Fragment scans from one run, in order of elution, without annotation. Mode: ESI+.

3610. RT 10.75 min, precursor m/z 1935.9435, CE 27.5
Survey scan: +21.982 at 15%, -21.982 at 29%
mz[184.0739]=100
mz[599.5048]=51
mz[723.4944]=48
mz[782.5722]=45
mz[146.9819]=37
mz[577.5222]=33
mz[649.5187]=19
mz[895.4201]=19
mz[524.2861]=16
mz[390.5303]=15
mz[449.0976]=14
mz[295.8831]=14
mz[293.9195]=12

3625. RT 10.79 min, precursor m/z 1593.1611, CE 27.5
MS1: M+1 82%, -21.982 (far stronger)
mz[184.0740]=100
mz[649.5196]=81
mz[146.9823]=67
mz[650.5217]=56
mz[599.5026]=49
mz[773.5068]=28
mz[600.5054]=26
mz[723.4949]=25
mz[833.5972]=22
mz[782.5639]=18
mz[832.5899]=17
mz[783.5771]=17
mz[724.5066]=16
mz[774.5202]=16

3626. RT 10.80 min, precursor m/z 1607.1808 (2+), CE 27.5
mz[649.5197]=100
mz[832.5851]=79
mz[773.5100]=51
mz[833.5884]=46
mz[650.5211]=43
mz[810.6016]=31
mz[774.5138]=29
mz[782.5609]=22
mz[599.4995]=22
mz[723.4966]=17
mz[811.6128]=15
mz[783.5708]=11
mz[526.3309]=11
mz[808.5869]=11

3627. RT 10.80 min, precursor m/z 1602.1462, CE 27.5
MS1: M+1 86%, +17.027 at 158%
mz[184.0740]=100
mz[810.6089]=3
mz[124.9997]=3
mz[185.0772]=3

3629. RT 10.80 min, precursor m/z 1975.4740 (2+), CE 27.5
mz[810.6060]=100
mz[760.5859]=67
mz[811.6051]=45
mz[782.5729]=38
mz[832.5855]=36
mz[833.5894]=27
mz[723.4968]=23
mz[2049.9045]=23
mz[786.6164]=20
mz[783.5834]=20
mz[1835.1285]=18
mz[496.5930]=17
mz[726.9417]=17
mz[697.5144]=17

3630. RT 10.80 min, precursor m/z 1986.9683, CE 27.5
mz[184.0739]=100
mz[649.5183]=32
mz[146.9824]=15
mz[832.5816]=14
mz[773.5123]=12
mz[599.5020]=12
mz[650.5242]=9
mz[723.4993]=9
mz[198.0896]=7
mz[782.5734]=6
mz[783.5738]=5
mz[810.5984]=4
mz[833.5992]=4
mz[627.5395]=4

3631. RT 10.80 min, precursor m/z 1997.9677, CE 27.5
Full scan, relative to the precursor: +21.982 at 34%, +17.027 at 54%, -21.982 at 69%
mz[649.5177]=100
mz[184.0738]=66
mz[599.5015]=49
mz[773.5042]=48
mz[146.9825]=43
mz[832.5883]=37
mz[650.5239]=30
mz[723.4998]=25
mz[782.5663]=21
mz[774.5130]=17
mz[1685.1445]=13
mz[833.5963]=13
mz[198.0893]=12
mz[577.5208]=11

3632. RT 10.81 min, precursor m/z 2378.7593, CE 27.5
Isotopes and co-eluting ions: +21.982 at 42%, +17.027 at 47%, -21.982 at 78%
mz[184.0741]=100
mz[649.5207]=51
mz[832.5900]=31
mz[773.5146]=23
mz[723.4963]=23
mz[599.5038]=21
mz[650.5288]=19
mz[782.5707]=14
mz[783.5681]=14
mz[833.6014]=14
mz[198.0884]=12
mz[625.5191]=12
mz[684.8502]=11
mz[1390.8365]=11

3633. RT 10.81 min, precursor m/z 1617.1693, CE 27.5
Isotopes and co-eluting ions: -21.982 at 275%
mz[649.5209]=100
mz[184.0734]=80
mz[146.9820]=37
mz[773.5053]=34
mz[832.5917]=21
mz[1403.8344]=20
mz[796.7221]=18
mz[614.3378]=18
mz[674.4743]=17
mz[242.1149]=13
mz[168.2587]=12
mz[180.3352]=10
mz[120.8963]=10
mz[119.8105]=9

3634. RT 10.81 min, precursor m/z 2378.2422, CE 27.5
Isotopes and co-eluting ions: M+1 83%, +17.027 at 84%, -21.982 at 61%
mz[184.0742]=100
mz[649.5192]=49
mz[832.5850]=34
mz[782.5691]=25
mz[723.4936]=24
mz[599.5029]=22
mz[650.5317]=17
mz[988.8772]=16
mz[1038.1122]=15
mz[849.0865]=14
mz[603.5301]=14
mz[198.0882]=12
mz[332.5923]=11
mz[243.1029]=10

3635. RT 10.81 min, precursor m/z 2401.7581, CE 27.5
mz[184.0740]=100
mz[649.5191]=56
mz[832.5853]=32
mz[773.5143]=23
mz[782.5709]=18
mz[599.5068]=18
mz[1602.0597]=12
mz[507.9118]=11
mz[198.0896]=10
mz[1552.3215]=10
mz[1103.8224]=8
mz[833.5843]=8
mz[507.8447]=7
mz[227.3534]=6

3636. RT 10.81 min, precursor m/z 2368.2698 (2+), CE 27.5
mz[833.5930]=100
mz[810.5956]=88
mz[3174.9509]=85
mz[1587.5757]=82
mz[4541.0195]=81
mz[1714.0294]=81
mz[832.5874]=80
mz[1467.8799]=76
mz[650.5247]=66
mz[358.0264]=58
mz[402.9098]=48

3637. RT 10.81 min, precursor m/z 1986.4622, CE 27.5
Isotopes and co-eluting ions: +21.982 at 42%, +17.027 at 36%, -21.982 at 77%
mz[184.0739]=100
mz[649.5195]=33
mz[832.5837]=20
mz[146.9816]=13
mz[782.5696]=13
mz[773.5107]=12
mz[650.5265]=12
mz[783.5713]=8
mz[655.2007]=8
mz[577.5178]=7
mz[430.5503]=6
mz[198.0901]=6
mz[182.7196]=5
mz[207.1646]=5

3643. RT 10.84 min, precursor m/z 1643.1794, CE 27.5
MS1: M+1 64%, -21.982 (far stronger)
mz[649.5190]=100
mz[650.5220]=50
mz[773.5115]=34
mz[146.9822]=25
mz[832.5858]=22
mz[774.5158]=19
mz[833.5895]=15
mz[627.5361]=9
mz[341.3068]=5
mz[198.0898]=4
mz[489.2396]=4
mz[628.5396]=4

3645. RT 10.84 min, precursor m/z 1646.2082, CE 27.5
mz[184.0739]=100
mz[125.0003]=3
mz[198.0904]=2
mz[810.5991]=2

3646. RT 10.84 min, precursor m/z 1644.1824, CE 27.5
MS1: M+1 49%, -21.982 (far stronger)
mz[650.5225]=100
mz[649.5190]=94
mz[184.0740]=81
mz[146.9823]=39
mz[651.5243]=35
mz[774.5147]=35
mz[773.5115]=31
mz[833.5894]=24
mz[832.5865]=20
mz[775.5187]=13
mz[627.5422]=11
mz[834.5945]=10
mz[628.5438]=8
mz[198.0895]=8

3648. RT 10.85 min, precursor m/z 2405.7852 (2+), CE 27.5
mz[810.6015]=100
mz[832.5828]=40
mz[649.5189]=39
mz[773.5123]=37
mz[833.5839]=33
mz[811.6068]=27
mz[650.5306]=22
mz[774.5172]=19
mz[1570.1719]=16
mz[1620.2057]=16
mz[783.5717]=14
mz[782.5693]=14
mz[786.6082]=13
mz[760.5867]=12

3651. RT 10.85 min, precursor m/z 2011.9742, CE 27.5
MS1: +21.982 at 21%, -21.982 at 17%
mz[184.0739]=100
mz[649.5189]=46
mz[832.5850]=19
mz[773.5106]=18
mz[650.5216]=16
mz[146.9821]=12
mz[833.5973]=7
mz[599.5046]=6
mz[774.5162]=5
mz[198.0891]=5
mz[782.5673]=5
mz[627.5391]=4
mz[810.5997]=4
mz[651.5301]=3

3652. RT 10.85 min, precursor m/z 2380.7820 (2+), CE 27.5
mz[810.6041]=100
mz[760.5917]=36
mz[811.6041]=33
mz[1620.2009]=21
mz[4625.0898]=19
mz[1570.1849]=19
mz[939.6586]=14
mz[824.6053]=13
mz[743.7625]=11
mz[442.9142]=10
mz[581.2935]=10
mz[632.7363]=10

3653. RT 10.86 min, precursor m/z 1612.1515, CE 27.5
mz[184.0739]=100
mz[810.6017]=3
mz[124.9997]=3
mz[1068.9832]=2

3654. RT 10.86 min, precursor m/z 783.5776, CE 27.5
mz[184.0740]=100
mz[146.9822]=11
mz[86.0967]=7
mz[600.5052]=4
mz[91.9535]=4
mz[185.0768]=3

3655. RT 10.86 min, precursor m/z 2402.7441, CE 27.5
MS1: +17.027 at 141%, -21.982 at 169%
mz[184.0740]=100
mz[649.5185]=86
mz[773.5153]=39
mz[832.5897]=36
mz[782.5692]=24
mz[198.0895]=17
mz[599.4976]=16
mz[650.5266]=15
mz[723.4972]=13
mz[2170.3918]=11
mz[607.6818]=10
mz[577.5275]=10
mz[1769.6715]=9
mz[833.5894]=9

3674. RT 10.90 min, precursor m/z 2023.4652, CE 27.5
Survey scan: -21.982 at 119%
mz[649.5181]=100
mz[832.5860]=41
mz[650.5209]=40
mz[773.5108]=38
mz[146.9822]=26
mz[184.0738]=19
mz[774.5120]=15
mz[833.5883]=15
mz[198.0893]=11
mz[599.5045]=10
mz[782.5728]=9
mz[627.5391]=7
mz[723.4969]=6
mz[651.5264]=6

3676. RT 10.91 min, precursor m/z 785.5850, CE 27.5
mz[184.0739]=100
mz[185.0774]=10
mz[91.9514]=5
mz[86.0967]=4

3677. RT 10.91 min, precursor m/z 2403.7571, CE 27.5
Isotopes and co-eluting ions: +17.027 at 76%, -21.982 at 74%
mz[649.5184]=100
mz[184.0738]=77
mz[650.5256]=53
mz[773.5082]=51
mz[832.5854]=48
mz[599.5043]=28
mz[782.5719]=25
mz[774.5201]=23
mz[198.0894]=22
mz[833.5945]=18
mz[723.5031]=17
mz[627.5309]=14
mz[507.8081]=13
mz[1599.3256]=12

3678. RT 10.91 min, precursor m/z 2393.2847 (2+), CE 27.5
mz[810.6031]=100
mz[832.5870]=93
mz[773.5096]=88
mz[649.5181]=62
mz[3235.0364]=50
mz[2757.5220]=42
mz[2742.2156]=41
mz[1306.5538]=39
mz[833.5919]=39
mz[1765.2260]=38
mz[1740.0865]=37
mz[650.5266]=35
mz[382.8395]=31
mz[582.8290]=30

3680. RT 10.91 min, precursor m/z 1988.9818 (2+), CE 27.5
mz[810.6041]=100
mz[786.6003]=29
mz[760.5903]=29
mz[569.7499]=25
mz[359.9908]=23
mz[811.6018]=22
mz[832.5800]=21
mz[365.2751]=19
mz[434.2969]=16
mz[355.3452]=16
mz[403.1329]=16
mz[311.1913]=14

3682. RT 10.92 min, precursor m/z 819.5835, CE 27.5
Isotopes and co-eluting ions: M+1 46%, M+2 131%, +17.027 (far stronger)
mz[184.0741]=100
mz[91.9523]=56
mz[117.0169]=11
mz[78.9907]=11
mz[86.9597]=11
mz[75.9019]=11

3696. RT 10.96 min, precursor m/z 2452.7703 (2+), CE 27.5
mz[832.5854]=100
mz[649.5190]=99
mz[773.5118]=70
mz[833.5882]=24
mz[650.5230]=19
mz[774.5145]=15
mz[1642.1891]=9
mz[627.5365]=7
mz[824.6228]=5
mz[1643.2036]=4
mz[341.3056]=4

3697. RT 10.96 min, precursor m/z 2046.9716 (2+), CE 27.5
mz[649.5189]=100
mz[832.5855]=92
mz[773.5117]=66
mz[833.5887]=30
mz[650.5220]=28
mz[774.5147]=18
mz[627.5364]=6
mz[1642.1765]=5
mz[1643.1703]=4
mz[341.3048]=3
mz[834.5878]=3
mz[824.6150]=3
mz[651.5249]=3
mz[489.2386]=2

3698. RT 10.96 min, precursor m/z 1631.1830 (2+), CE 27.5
mz[649.5192]=100
mz[832.5847]=68
mz[773.5117]=58
mz[650.5215]=46
mz[833.5881]=32
mz[810.6044]=32
mz[774.5137]=27
mz[811.6077]=15
mz[526.3314]=13
mz[627.5351]=9
mz[651.5274]=9
mz[834.6000]=7
mz[506.3579]=7
mz[775.5165]=6

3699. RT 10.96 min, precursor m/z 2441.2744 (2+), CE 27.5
mz[832.5858]=100
mz[649.5187]=88
mz[773.5112]=64
mz[833.5894]=32
mz[650.5224]=29
mz[774.5153]=20
mz[808.5856]=17
mz[625.5184]=10
mz[749.5081]=9
mz[810.6024]=6
mz[834.5956]=6
mz[651.5272]=5
mz[1642.1779]=5
mz[627.5394]=5

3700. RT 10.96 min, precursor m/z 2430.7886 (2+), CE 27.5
mz[810.6024]=100
mz[832.5846]=97
mz[649.5180]=90
mz[833.5894]=61
mz[773.5118]=55
mz[650.5223]=55
mz[774.5156]=35
mz[834.5878]=29
mz[811.6072]=23
mz[1620.1938]=23
mz[808.5873]=18
mz[651.5280]=17
mz[809.5825]=14
mz[1621.1849]=14

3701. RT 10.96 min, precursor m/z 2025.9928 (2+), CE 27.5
mz[810.6032]=100
mz[649.5186]=45
mz[832.5844]=41
mz[811.6038]=35
mz[650.5234]=32
mz[833.5895]=28
mz[773.5101]=26
mz[774.5151]=19
mz[1620.2056]=19
mz[1621.2174]=14
mz[834.5892]=12
mz[809.5933]=9
mz[775.5213]=8
mz[812.6130]=7

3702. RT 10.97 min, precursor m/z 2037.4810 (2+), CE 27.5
mz[649.5188]=100
mz[832.5851]=97
mz[773.5120]=72
mz[833.5890]=57
mz[650.5221]=51
mz[774.5150]=35
mz[810.6027]=26
mz[834.5903]=16
mz[811.6097]=13
mz[651.5256]=11
mz[627.5342]=9
mz[775.5189]=8
mz[808.5873]=8
mz[749.5104]=8

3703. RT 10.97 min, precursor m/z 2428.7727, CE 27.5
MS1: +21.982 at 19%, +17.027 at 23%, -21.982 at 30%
mz[649.5194]=100
mz[832.5869]=48
mz[773.5116]=39
mz[650.5219]=39
mz[833.5890]=22
mz[184.0738]=17
mz[774.5128]=17
mz[198.0896]=10
mz[651.5240]=9
mz[599.5031]=9
mz[627.5353]=9
mz[782.5669]=8
mz[723.4963]=8
mz[341.3057]=6

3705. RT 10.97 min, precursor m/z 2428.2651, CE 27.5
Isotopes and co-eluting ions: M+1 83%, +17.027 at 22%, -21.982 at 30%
mz[649.5192]=100
mz[832.5846]=49
mz[773.5101]=44
mz[650.5214]=30
mz[184.0736]=19
mz[774.5168]=14
mz[833.5847]=13
mz[198.0894]=10
mz[599.5025]=9
mz[627.5382]=7
mz[782.5747]=7
mz[723.4973]=6
mz[651.5291]=5
mz[341.3060]=5

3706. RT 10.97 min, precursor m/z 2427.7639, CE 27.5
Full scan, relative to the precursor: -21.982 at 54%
mz[649.5187]=100
mz[773.5117]=52
mz[832.5848]=51
mz[184.0738]=26
mz[650.5211]=24
mz[774.5118]=14
mz[833.5879]=14
mz[198.0889]=11
mz[599.5009]=11
mz[782.5719]=8
mz[627.5385]=7
mz[341.3082]=5
mz[651.5353]=4
mz[749.5095]=4

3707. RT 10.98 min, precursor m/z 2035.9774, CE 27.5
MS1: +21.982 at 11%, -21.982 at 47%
mz[649.5188]=100
mz[832.5862]=43
mz[184.0739]=40
mz[773.5116]=39
mz[650.5205]=26
mz[146.9823]=22
mz[774.5164]=13
mz[833.5864]=11
mz[625.5181]=11
mz[198.0892]=9
mz[627.5329]=9
mz[749.5135]=6
mz[808.5986]=6
mz[341.3069]=5

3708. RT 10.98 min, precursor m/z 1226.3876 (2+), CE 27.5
mz[184.0739]=100
mz[649.5190]=76
mz[650.5225]=37
mz[832.5873]=32
mz[773.5098]=32
mz[774.5193]=19
mz[833.5917]=18
mz[627.5383]=11
mz[810.6077]=10
mz[625.5220]=9
mz[651.5298]=9
mz[809.5873]=8
mz[808.5841]=8
mz[626.5197]=5

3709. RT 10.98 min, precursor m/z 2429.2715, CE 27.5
mz[649.5182]=100
mz[832.5855]=53
mz[773.5113]=47
mz[650.5219]=44
mz[833.5899]=24
mz[774.5171]=22
mz[184.0739]=21
mz[198.0898]=14
mz[651.5285]=9
mz[723.4961]=8
mz[599.5009]=8
mz[782.5709]=7
mz[834.5961]=6
mz[627.5357]=6

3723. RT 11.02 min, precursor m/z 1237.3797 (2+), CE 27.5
mz[649.5184]=100
mz[773.5117]=45
mz[832.5851]=42
mz[650.5225]=32
mz[833.5897]=15
mz[774.5172]=13
mz[627.5360]=8
mz[341.3061]=5
mz[651.5285]=3
mz[198.0893]=3
mz[489.2416]=3
mz[628.5400]=2

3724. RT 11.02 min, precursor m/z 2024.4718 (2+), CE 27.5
mz[649.5186]=100
mz[832.5849]=91
mz[773.5114]=71
mz[833.5872]=47
mz[650.5217]=45
mz[808.5853]=41
mz[774.5151]=27
mz[625.5179]=24
mz[749.5075]=17
mz[809.5892]=16
mz[651.5251]=13
mz[834.5971]=12
mz[775.5176]=11
mz[627.5386]=10

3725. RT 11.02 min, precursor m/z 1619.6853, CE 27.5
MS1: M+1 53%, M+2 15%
mz[184.0739]=100
mz[649.5196]=15
mz[146.9823]=10
mz[650.5228]=9
mz[773.5103]=7
mz[626.5250]=7
mz[625.5153]=6
mz[810.6042]=4
mz[808.5878]=4
mz[774.5143]=4
mz[198.0891]=4
mz[749.5196]=3
mz[832.5890]=3
mz[750.5206]=3

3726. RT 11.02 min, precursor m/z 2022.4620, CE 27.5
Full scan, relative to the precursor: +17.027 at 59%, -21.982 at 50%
mz[649.5181]=100
mz[773.5123]=40
mz[832.5868]=38
mz[184.0741]=34
mz[650.5228]=31
mz[146.9818]=21
mz[833.5913]=15
mz[198.0899]=13
mz[625.5211]=13
mz[341.3073]=10
mz[599.5011]=10
mz[782.5706]=10
mz[1930.3136]=9
mz[627.5344]=8

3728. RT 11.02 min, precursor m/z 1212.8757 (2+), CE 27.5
mz[649.5184]=100
mz[773.5131]=80
mz[832.5881]=50
mz[650.5165]=40
mz[782.5637]=37
mz[723.4993]=36
mz[599.5045]=29
mz[833.5900]=24
mz[774.5168]=19
mz[600.5081]=16
mz[808.5816]=16
mz[625.5102]=13
mz[419.0794]=12
mz[783.5797]=12

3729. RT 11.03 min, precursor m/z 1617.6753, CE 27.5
mz[649.5190]=100
mz[146.9823]=41
mz[773.5101]=38
mz[625.5194]=30
mz[832.5809]=24
mz[749.5083]=22
mz[184.0734]=21
mz[808.5841]=17
mz[650.5225]=11
mz[627.5366]=9
mz[603.5395]=9
mz[198.0890]=9
mz[599.5027]=8
mz[1342.5984]=6

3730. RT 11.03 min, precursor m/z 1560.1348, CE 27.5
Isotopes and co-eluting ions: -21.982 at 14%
mz[184.0739]=100
mz[649.5226]=7
mz[185.0773]=6
mz[811.6165]=5
mz[1352.5975]=4
mz[1029.9392]=4
mz[773.5250]=4
mz[687.8487]=3
mz[771.0212]=3
mz[389.7975]=3
mz[146.9824]=3
mz[220.7785]=2
mz[124.9997]=2
mz[203.8695]=2

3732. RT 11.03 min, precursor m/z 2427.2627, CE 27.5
mz[184.0738]=100
mz[649.5157]=87
mz[625.5207]=42
mz[808.5931]=36
mz[773.5182]=33
mz[507.8264]=33
mz[832.5862]=32
mz[561.3871]=22
mz[301.8146]=19
mz[226.1124]=19
mz[273.3363]=18
mz[312.3468]=18
mz[256.6347]=18
mz[265.5651]=16

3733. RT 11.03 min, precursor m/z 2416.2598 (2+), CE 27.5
mz[832.5853]=100
mz[649.5203]=94
mz[773.5137]=67
mz[808.5852]=64
mz[625.5186]=47
mz[833.5913]=38
mz[749.5148]=37
mz[774.5177]=25
mz[650.5236]=22
mz[809.5898]=21
mz[782.5631]=17
mz[810.5936]=12
mz[4824.7925]=11
mz[626.5237]=9

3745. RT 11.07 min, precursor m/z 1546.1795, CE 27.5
mz[184.0740]=100
mz[185.0775]=5
mz[125.0002]=3

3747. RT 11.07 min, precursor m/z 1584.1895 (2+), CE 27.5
mz[808.5858]=100
mz[625.5183]=91
mz[749.5117]=69
mz[809.5877]=52
mz[786.6028]=42
mz[626.5222]=36
mz[750.5170]=29
mz[502.3320]=23
mz[603.5341]=21
mz[787.6102]=19
mz[506.3667]=12
mz[1584.1718]=10
mz[604.5412]=9
mz[810.5947]=8

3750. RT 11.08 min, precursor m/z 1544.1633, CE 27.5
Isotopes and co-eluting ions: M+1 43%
mz[184.0739]=100
mz[303.3298]=5
mz[1132.5807]=5
mz[387.6671]=4
mz[329.9522]=4
mz[526.5125]=4
mz[378.2032]=4
mz[147.2036]=3

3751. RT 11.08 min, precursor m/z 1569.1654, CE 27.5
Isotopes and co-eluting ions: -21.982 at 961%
mz[184.0739]=100
mz[146.9820]=9
mz[599.5034]=6
mz[600.5057]=5
mz[790.3449]=5
mz[627.4963]=5
mz[124.9997]=5
mz[185.0771]=5
mz[243.7566]=4
mz[328.1051]=4
mz[351.2100]=4
mz[165.7888]=3
mz[194.2481]=3
mz[158.6924]=3

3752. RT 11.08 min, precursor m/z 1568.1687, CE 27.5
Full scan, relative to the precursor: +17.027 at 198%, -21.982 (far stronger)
mz[184.0739]=100
mz[625.5203]=9
mz[808.5818]=8
mz[782.5785]=7
mz[1003.0026]=7
mz[1121.2258]=6
mz[923.1802]=6
mz[559.8283]=6
mz[749.5062]=6
mz[309.0214]=5
mz[593.3639]=5
mz[419.3058]=5
mz[417.2426]=5
mz[291.6996]=4

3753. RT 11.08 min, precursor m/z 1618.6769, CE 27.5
mz[649.5172]=100
mz[625.5212]=73
mz[146.9824]=57
mz[808.5895]=36
mz[773.5123]=33
mz[749.5186]=29
mz[832.5862]=24
mz[603.5386]=16
mz[198.0896]=14
mz[1325.0961]=10
mz[184.0737]=9
mz[513.8319]=8
mz[246.5217]=5
mz[235.7386]=5

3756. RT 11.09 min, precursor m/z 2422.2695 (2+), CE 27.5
mz[808.5792]=100
mz[786.6056]=66
mz[809.5955]=48
mz[625.5224]=38
mz[749.5130]=38
mz[4023.3110]=32
mz[750.5125]=31
mz[810.5989]=27
mz[885.9886]=23
mz[1001.9862]=22
mz[423.9769]=18

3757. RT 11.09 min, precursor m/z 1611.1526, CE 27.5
mz[184.0737]=100
mz[502.3347]=49
mz[198.0899]=26
mz[810.5816]=20
mz[506.3597]=19
mz[420.9443]=18
mz[307.5944]=16
mz[375.3423]=16
mz[307.9637]=15
mz[180.1671]=14
mz[284.0772]=14
mz[146.9817]=13

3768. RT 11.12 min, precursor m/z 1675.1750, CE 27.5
mz[184.0740]=100
mz[185.0774]=4
mz[125.0002]=3
mz[786.5994]=3

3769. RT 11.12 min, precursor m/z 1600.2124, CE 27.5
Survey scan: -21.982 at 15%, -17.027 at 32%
mz[184.0740]=100
mz[185.0774]=12
mz[502.3311]=4
mz[125.0003]=3
mz[186.0785]=3
mz[198.0896]=3

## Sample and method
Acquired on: Thermo Q Exactive Orbitrap
Run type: pooled QC
Run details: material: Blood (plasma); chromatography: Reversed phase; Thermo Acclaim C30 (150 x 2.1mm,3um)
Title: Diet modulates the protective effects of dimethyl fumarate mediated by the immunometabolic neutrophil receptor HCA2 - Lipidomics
